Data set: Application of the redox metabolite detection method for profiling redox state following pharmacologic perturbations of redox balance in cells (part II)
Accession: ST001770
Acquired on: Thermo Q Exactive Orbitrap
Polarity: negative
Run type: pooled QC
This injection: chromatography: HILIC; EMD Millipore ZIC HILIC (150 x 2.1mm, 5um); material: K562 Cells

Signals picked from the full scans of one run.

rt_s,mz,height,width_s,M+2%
1136,335.398,1.7e5,13,-
1136,235.170,1.3e5,11,-
1137,652.791,7.6e5,21,-
1137,438.866,2.5e5,34,-
1137,683.443,2.3e5,22,-
1138,368.384,1.0e6,16,-
1138,738.760,1.0e6,23,-
1138,270.942,9.9e5,22,-
1138,314.900,9.0e5,18,-
1138,897.709,6.7e5,13,-
1138,877.712,5.2e5,19,-
1138,306.922,3.6e5,36,-
1138,362.892,2.1e5,9,-
1138,522.863,1.9e5,11,-
1138,91.638,1.9e5,21,-
1138,99.007,1.5e5,21,-
1138,412.886,1.4e5,11,-
1138,436.844,1.4e5,6,-
1138,349.390,1.2e5,6,-
1138,359.892,1.2e5,6,-
1138,434.844,9.8e4,6,-
1138,346.915,9.4e4,4,-
1139,696.774,1.9e5,21,-
1140,401.370,9.5e5,17,-
1140,825.732,6.8e5,21,-
1140,188.930,5.8e5,17,-
1140,228.944,5.0e5,21,-
1140,101.989,4.7e5,23,-
1140,482.871,3.6e5,17,-
1140,666.283,3.4e5,15,-
1140,294.887,3.1e5,21,-
1140,334.918,3.1e5,9,-
1140,333.899,2.2e5,6,-
1140,303.909,2.2e5,6,-
1140,294.890,1.8e5,6,-
1140,314.919,1.5e5,15,-
1140,264.908,1.3e5,11,-
1140,527.331,1.3e5,6,-
1141,453.850,6.1e5,16,-
1141,683.777,8.3e4,26,-
1142,336.901,9.3e5,22,-
1142,613.802,8.6e5,18,-
1142,246.942,8.1e5,21,-
1142,296.908,7.8e5,22,-
1142,368.885,6.9e5,10,-
1142,970.687,5.5e5,21,-
1142,950.692,4.4e5,17,-
1142,864.724,4.4e5,21,-
1142,372.894,4.4e5,34,-
1142,277.925,4.2e5,20,-
1142,613.301,3.0e5,16,-
1142,294.918,1.7e5,21,-
1142,304.901,1.3e5,6,-
1142,328.880,1.1e5,11,-
1142,283.264,1.1e5,6,-
1142,262.908,9.8e4,9,-
1142,468.856,9.7e4,6,-
1144,334.913,8.7e4,26,-
1144,692.785,7.1e4,21,-
1144,654.791,6.7e4,21,-
1145,480.853,4.3e5,13,-
1145,167.961,2.9e5,21,-
1145,256.927,2.8e5,5,-
1145,102.990,2.4e5,32,-
1145,100.002,2.3e5,23,-
1145,124.002,1.5e5,15,-
1145,240.950,1.4e5,17,-
1145,332.901,1.3e5,21,-
1145,257.922,1.3e5,6,-
1145,644.786,1.0e5,9,-
1146,648.120,7.7e4,15,-
1147,122.972,3.3e5,11,-
1147,228.922,2.6e5,12,-
1147,343.897,1.5e5,21,-
1147,142.983,1.4e5,9,-
1147,452.853,7.5e4,4,-
1147,584.824,6.8e4,6,-
1147,297.914,6.3e4,17,-
1149,266.929,5.0e5,42,-
1149,208.954,1.1e5,11,-
1149,228.917,1.1e5,6,-
1149,376.866,9.1e4,5,-
1149,419.867,8.3e4,10,-
1149,315.401,7.7e4,9,-
1149,330.880,6.3e4,6,-
1150,291.895,7.8e4,6,-
1151,100.982,1.4e5,9,-
1151,394.852,8.5e4,11,-
1151,304.901,8.3e4,11,-
1151,286.891,5.7e4,13,-
1153,91.022,8.6e5,157,-
1153,200.957,5.2e5,45,-
1153,860.052,1.6e5,15,-
1153,222.915,1.4e5,17,-
1153,246.930,8.5e4,11,-
1153,518.850,6.2e4,9,-
1155,134.986,2.8e5,28,-
1155,111.009,1.1e5,9,-
1155,873.383,9.8e4,11,-
1155,158.944,8.3e4,17,-
1155,292.909,7.4e4,14,-
1157,281.249,1.2e5,4,-
1157,732.094,1.2e5,9,-
1157,325.185,1.0e5,5,-
1157,767.419,9.2e4,11,-
1157,311.169,8.0e4,27,-
1157,339.200,6.6e4,5,-
1157,683.272,6.4e4,37,-
1160,156.943,1.7e5,30,-
1162,673.770,1.0e5,7,-
1162,567.803,8.2e4,8,-
1163,620.786,9.8e4,7,-
1163,693.766,6.6e4,9,-
1164,375.870,1.5e5,7,-
1164,840.705,1.2e5,9,-
1164,116.929,1.1e5,17,-
1164,587.799,8.9e4,7,-
1164,640.782,8.3e4,8,-
1165,628.773,2.2e5,6,-
1165,408.855,2.0e5,8,-
1165,648.769,7.5e4,4,-
1166,94.993,1.0e6,11,-
1166,138.942,8.5e5,7,-
1166,416.843,6.8e5,7,5
1166,350.871,5.3e5,9,5
1166,456.835,3.5e5,7,-
1166,522.806,2.0e5,8,-
1166,355.873,1.9e5,8,-
1166,562.800,1.3e5,8,-
1166,363.860,9.3e4,6,-
1166,383.857,5.6e4,6,-
1167,310.878,6.7e5,9,6
1167,644.747,1.1e5,6,-
1167,578.774,9.1e4,7,-
1167,424.829,8.8e4,5,-
1167,388.868,6.5e4,7,-
1168,432.816,3.9e5,7,11
1168,472.809,1.9e5,7,-
1168,538.780,1.5e5,5,-
1168,178.934,1.5e5,11,-
1168,554.756,1.4e5,6,-
1168,660.721,1.0e5,4,-
1168,394.966,1.0e5,25,-
1168,282.903,1.0e5,10,-
1168,170.997,7.8e4,24,-
1168,594.749,7.8e4,6,-
1168,322.896,6.6e4,8,-
1170,366.845,3.4e5,7,14
1170,676.696,6.4e4,4,-
1171,326.852,5.7e5,8,10
1171,382.819,4.0e5,7,-
1171,448.790,3.5e5,5,13
1171,504.757,1.8e5,6,-
1171,488.783,1.8e5,5,-
1171,570.730,1.7e5,5,-
1171,262.878,1.3e5,12,-
1171,384.817,7.6e4,6,-
1171,626.698,7.4e4,7,-
1171,692.671,6.9e4,7,-
1171,440.803,6.9e4,6,-
1171,135.971,6.0e4,26,-
1172,260.880,9.6e5,11,-
1172,464.764,2.5e5,8,-
1172,586.704,1.2e5,7,-
1172,466.763,6.8e4,8,-
1173,342.826,6.4e5,11,23
1173,398.793,4.1e5,11,-
1173,520.731,1.2e5,8,-
1173,298.877,1.1e5,12,-
1173,400.791,1.1e5,11,-
1173,602.678,1.1e5,8,-
1173,216.931,1.1e5,13,-
1173,564.722,8.1e4,5,-
1173,184.930,7.6e4,22,-
1174,480.738,2.8e5,11,34
1174,380.823,6.0e4,13,-
1175,182.931,1.0e6,24,-
1175,156.952,3.4e5,24,-
1175,200.942,2.7e5,20,-
1175,140.940,2.3e5,17,-
1175,536.705,1.2e5,12,-
1175,580.696,9.0e4,11,-
1175,239.140,8.6e4,16,-
1175,97.984,8.5e4,30,-
1175,756.567,7.0e4,9,-
1176,618.653,1.6e5,10,38
1177,143.108,6.2e5,119,-
1177,320.844,3.2e5,21,-
1177,552.678,2.0e5,21,-
1177,116.955,1.3e5,11,-
1177,238.898,7.2e4,11,-
1177,718.609,6.9e4,9,-
1177,894.477,6.1e4,17,-
1177,158.127,5.6e4,24,-
1179,414.767,6.7e5,23,-
1179,115.076,4.0e5,205,-
1179,416.765,2.8e5,20,-
1179,596.669,2.0e5,22,61
1179,458.757,1.6e5,20,-
1179,190.892,9.3e4,24,-
1179,912.451,8.9e4,11,-
1179,174.924,6.5e4,24,-
1179,194.908,6.4e4,22,-
1179,133.087,6.1e4,26,-
1180,496.712,5.0e5,26,48
1181,420.801,1.1e5,18,-
1181,774.539,8.9e4,13,-
1181,322.842,7.8e4,16,-
1181,134.926,6.4e4,37,-
1181,500.708,5.9e4,12,-
1183,554.678,1.0e5,23,-
1184,436.774,8.6e5,19,-
1184,116.955,2.1e5,13,-
1184,293.831,1.7e5,14,-
1184,296.824,1.5e5,19,-
1184,236.849,1.5e5,19,-
1184,239.863,1.3e5,19,-
1184,340.831,1.1e5,26,-
1184,98.949,1.1e5,13,-
1184,734.583,1.1e5,31,-
1184,772.541,1.0e5,31,-
1184,616.640,7.7e4,17,-
1184,156.919,7.5e4,11,-
1184,452.764,6.2e4,29,-
1184,240.864,6.1e4,13,-
1184,236.877,5.6e4,11,-
1186,94.993,8.7e5,17,-
1186,298.862,5.1e5,17,-
1186,634.626,2.4e5,18,-
1186,574.687,1.5e5,15,-
1186,236.874,1.5e5,19,-
1186,434.736,1.5e5,15,-
1186,99.009,1.4e5,46,-
1186,236.871,1.3e5,13,-
1186,712.601,1.3e5,17,-
1186,636.625,1.3e5,22,-
1186,300.860,1.2e5,15,-
1186,516.682,1.2e5,15,-
1186,538.728,1.1e5,13,-
1186,134.970,1.1e5,26,-
1186,93.035,1.1e5,94,-
1186,888.471,1.0e5,22,-
1186,890.469,9.4e4,22,-
1186,196.926,9.1e4,22,-
1186,850.518,9.0e4,11,-
1186,334.839,8.8e4,10,-
1186,440.771,7.6e4,10,-
1186,636.689,7.3e4,16,-
1186,390.805,6.9e4,9,-
1186,534.709,6.6e4,12,-
1186,262.904,6.2e4,14,-
1186,572.650,5.7e4,16,-
1187,650.600,3.2e5,17,-
1187,378.770,1.7e5,17,-
1187,398.819,1.1e5,15,-
1188,474.730,7.1e5,16,40
1188,74.968,6.9e5,28,-
1188,612.645,4.5e5,18,77
1188,254.872,4.5e5,15,-
1188,438.772,4.3e5,15,-
1188,172.926,4.3e5,24,-
1188,260.906,3.8e5,17,-
1188,240.858,3.3e5,20,-
1188,568.653,2.8e5,18,54
1188,314.851,2.5e5,29,-
1188,536.730,2.4e5,15,-
1188,652.598,2.3e5,18,30
1188,116.955,1.9e5,11,-
1188,396.797,1.6e5,20,-
1188,750.559,1.6e5,20,-
1188,116.956,1.5e5,11,-
1188,392.785,1.4e5,17,-
1188,218.914,1.3e5,24,-
1188,788.515,1.2e5,17,-
1188,576.685,1.2e5,10,-
1188,714.600,1.2e5,15,-
1188,114.980,1.1e5,24,-
1188,674.646,9.9e4,18,-
1188,194.949,9.3e4,44,-
1188,141.974,9.2e4,26,-
1188,928.425,9.2e4,15,-
1188,256.870,8.4e4,18,-
1188,310.838,8.2e4,14,-
1188,752.558,8.1e4,24,-
1188,676.645,7.6e4,11,-
1188,210.882,7.4e4,20,-
1188,242.895,5.9e4,14,-
1190,232.905,2.6e5,26,-
1190,172.917,1.9e5,41,-
1190,177.932,1.7e5,22,-
1190,150.960,1.5e5,35,-
1190,254.863,1.1e5,27,-
1190,790.512,1.1e5,15,-
1190,340.814,1.1e5,16,-
1190,272.838,8.9e4,16,-
1190,220.147,7.7e4,27,-
1192,872.497,6.1e4,15,-
1192,912.450,5.8e4,13,-
1195,116.965,1.1e5,7,-
1195,236.125,7.4e4,25,-
1195,202.918,7.3e4,28,-
1195,316.849,6.1e4,25,-
1195,292.192,5.9e4,38,-
1197,101.061,1.8e5,94,-
1199,116.964,9.5e4,13,-
1199,156.940,6.9e4,35,-
1199,135.971,6.1e4,42,-
1203,235.122,3.3e5,61,-
1203,221.155,8.5e4,48,-
1203,618.653,7.5e4,15,-
1205,224.166,7.5e4,36,-
1208,143.108,5.4e5,15,-
1208,73.029,2.9e5,9,-
1208,436.790,5.8e4,16,-
1210,342.826,2.0e5,21,-
1210,520.731,5.8e4,14,-
1212,90.971,1.6e5,24,-
1212,116.929,6.3e4,13,-
1213,464.764,6.1e4,18,-
1214,298.877,1.5e5,24,-
1214,380.823,7.0e4,23,-
1216,120.972,4.2e5,13,-
1216,382.819,8.3e4,20,-
1219,89.024,2.2e5,98,-
1222,326.852,9.0e4,26,-
1223,121.030,4.0e5,89,-
1223,204.913,3.4e5,35,-
1223,260.880,2.2e5,25,-
1223,216.931,1.2e5,28,-
1223,210.926,6.6e4,31,-
1225,244.906,1.2e5,36,-
1231,282.903,1.1e5,33,-
1232,238.889,5.7e4,34,-
1240,100.986,3.7e5,9,-
1254,100.986,3.4e5,9,-
